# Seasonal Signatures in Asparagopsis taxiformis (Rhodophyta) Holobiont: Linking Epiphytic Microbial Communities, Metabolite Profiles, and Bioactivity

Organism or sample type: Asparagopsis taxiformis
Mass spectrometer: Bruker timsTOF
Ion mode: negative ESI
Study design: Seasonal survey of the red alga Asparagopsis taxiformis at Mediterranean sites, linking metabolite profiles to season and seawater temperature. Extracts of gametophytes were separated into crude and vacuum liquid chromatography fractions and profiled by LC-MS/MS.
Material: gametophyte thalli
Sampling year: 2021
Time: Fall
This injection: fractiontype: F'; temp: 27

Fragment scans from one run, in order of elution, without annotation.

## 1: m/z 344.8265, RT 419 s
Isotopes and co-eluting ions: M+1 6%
126.905, 100
344.829, 25

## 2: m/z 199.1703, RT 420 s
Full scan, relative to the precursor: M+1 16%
199.171, 100

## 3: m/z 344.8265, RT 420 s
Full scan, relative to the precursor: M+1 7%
126.905, 100
344.829, 44

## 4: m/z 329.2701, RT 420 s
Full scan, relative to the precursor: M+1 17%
329.270, 100
329.284, 20

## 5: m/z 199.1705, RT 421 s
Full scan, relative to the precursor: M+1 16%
199.169, 100

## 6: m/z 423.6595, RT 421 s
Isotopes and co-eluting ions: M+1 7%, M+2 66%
126.902, 25
161.827, 19
255.112, 29
361.125, 23
421.665, 27
423.658, 100

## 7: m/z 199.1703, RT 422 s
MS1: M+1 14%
199.170, 100

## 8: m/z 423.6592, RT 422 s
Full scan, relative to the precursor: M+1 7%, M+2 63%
342.748, 31
423.660, 100

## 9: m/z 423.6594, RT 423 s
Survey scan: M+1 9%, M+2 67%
126.905, 12
227.167, 8
344.744, 11
423.660, 100

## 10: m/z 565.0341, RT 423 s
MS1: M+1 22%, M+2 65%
114.926, 30
126.904, 72
156.017, 16
255.233, 51
322.831, 17
419.129, 32
436.956, 16
455.105, 52
457.099, 20
491.064, 18
491.084, 30
493.079, 33
529.057, 100
563.042, 35
565.031, 77

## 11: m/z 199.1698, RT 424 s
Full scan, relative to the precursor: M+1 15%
199.169, 100

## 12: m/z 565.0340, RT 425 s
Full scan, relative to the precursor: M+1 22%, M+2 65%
114.926, 16
126.906, 49
253.092, 19
255.231, 68
419.128, 23
449.087, 26
455.103, 66
457.104, 29
458.103, 20
491.082, 63
492.089, 22
493.075, 34
527.061, 51
528.067, 24
529.057, 100
530.063, 16
531.057, 20
563.039, 35
565.038, 50
